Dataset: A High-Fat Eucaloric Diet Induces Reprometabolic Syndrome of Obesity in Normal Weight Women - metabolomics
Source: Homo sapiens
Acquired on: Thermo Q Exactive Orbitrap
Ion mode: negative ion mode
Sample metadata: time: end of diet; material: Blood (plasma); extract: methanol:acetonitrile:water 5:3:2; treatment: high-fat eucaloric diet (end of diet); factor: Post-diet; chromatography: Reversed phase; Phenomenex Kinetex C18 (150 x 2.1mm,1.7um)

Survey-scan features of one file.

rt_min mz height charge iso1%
0.11 94.979 3.3e6 - -
0.17 94.979 3.2e6 - -
0.18 116.927 8.1e6 - -
0.24 116.927 8.8e6 - -
0.24 117.927 1.1e6 - -
0.24 114.933 4.5e5 - -
0.25 94.979 2.7e6 - -
0.28 94.979 3.6e6 - -
0.28 103.014 7.5e5 - -
0.32 94.979 3.3e6 - -
0.42 83.024 2.0e6 - -
0.47 348.001 3.5e7 - -
0.47 344.006 9.7e6 1 7
0.47 696.013 1.1e6 - -
0.47 697.011 9.6e5 1 55
0.47 640.094 4.7e5 - -
0.47 303.003 4.5e5 - -
0.48 171.498 1.2e7 2 12
0.48 342.998 1.6e6 - -
0.48 695.014 6.6e5 - -
0.48 299.008 5.5e5 - -
0.48 347.003 4.1e7 - -
0.48 348.998 1.4e7 1 14
0.48 174.994 3.0e6 2 13
0.48 175.993 1.2e6 2 13
0.48 512.022 7.1e5 2 78
0.48 513.021 5.9e5 2 56
0.49 172.997 5.8e7 2 30
0.49 173.995 2.2e7 2 11
0.49 659.069 3.3e6 1 20
0.49 258.016 2.5e6 1 11
0.49 503.036 2.3e6 2 44
0.49 677.042 2.0e6 1 55
0.49 302.006 1.8e6 - -
0.49 352.997 1.2e6 - -
0.49 304.001 9.4e5 - -
0.49 338.017 8.0e5 2 36
0.49 639.095 6.8e5 - -
0.49 345.995 6.5e5 - -
0.49 668.055 5.9e5 - -
0.49 669.054 5.3e5 - -
0.49 164.011 5.3e8 2 11
0.49 329.031 6.5e7 1 10
0.49 166.007 1.2e7 2 10
0.49 173.499 5.1e6 - -
0.49 165.009 3.2e6 - -
0.49 284.033 2.9e6 1 10
0.49 329.532 2.7e6 1 6
0.49 494.050 2.3e6 2 40
0.49 333.024 1.3e6 - -
0.49 74.023 4.7e5 - -
0.50 183.516 9.1e5 - -
0.50 172.008 5.0e5 - -
0.50 130.032 4.6e5 - -
0.50 245.078 4.5e5 - -
0.50 145.037 6.4e7 1 1
0.50 123.042 1.7e7 1 1
0.50 143.081 3.3e6 1 6
0.50 164.510 2.9e6 - -
0.50 158.105 2.3e6 1 7
0.50 86.023 1.0e6 - -
0.50 168.006 9.9e5 2 17
0.50 116.034 9.2e5 - -
0.50 158.045 8.8e5 - -
0.50 101.047 7.3e5 - -
0.50 88.039 5.4e5 - -
0.51 96.959 1.6e7 - -
0.51 389.051 6.2e6 1 8
0.51 145.539 6.0e6 1 2
0.51 157.021 4.7e6 2 11
0.51 114.055 2.5e6 1 5
0.51 621.121 2.4e6 1 29
0.51 319.008 1.9e6 1 10
0.51 187.072 1.8e6 - -
0.51 123.544 1.6e6 - -
0.51 353.011 1.4e6 1 12
0.51 176.001 1.0e6 - -
0.51 272.065 9.7e5 - -
0.51 202.095 8.7e5 - -
0.51 165.508 6.6e5 - -
0.51 583.175 6.6e5 - -
0.51 291.084 2.1e8 1 11
0.51 156.022 3.2e7 2 16
0.51 191.019 1.6e7 1 6
0.51 313.053 1.4e7 1 19
0.51 261.073 5.5e6 1 10
0.51 233.078 3.8e6 1 8
0.51 215.067 3.6e6 1 8
0.51 132.029 3.4e6 - -
0.51 289.068 2.2e6 1 12
0.51 201.088 2.0e6 1 9
0.51 174.040 1.8e6 1 6
0.51 636.086 1.2e6 1 24
0.51 426.997 1.2e6 - -
0.51 643.091 7.9e5 - -
0.51 672.063 7.3e5 1 31
0.51 157.097 6.4e5 - -
0.51 98.954 6.2e5 - -
0.51 72.771 5.9e5 - -
0.51 173.008 5.4e5 - -
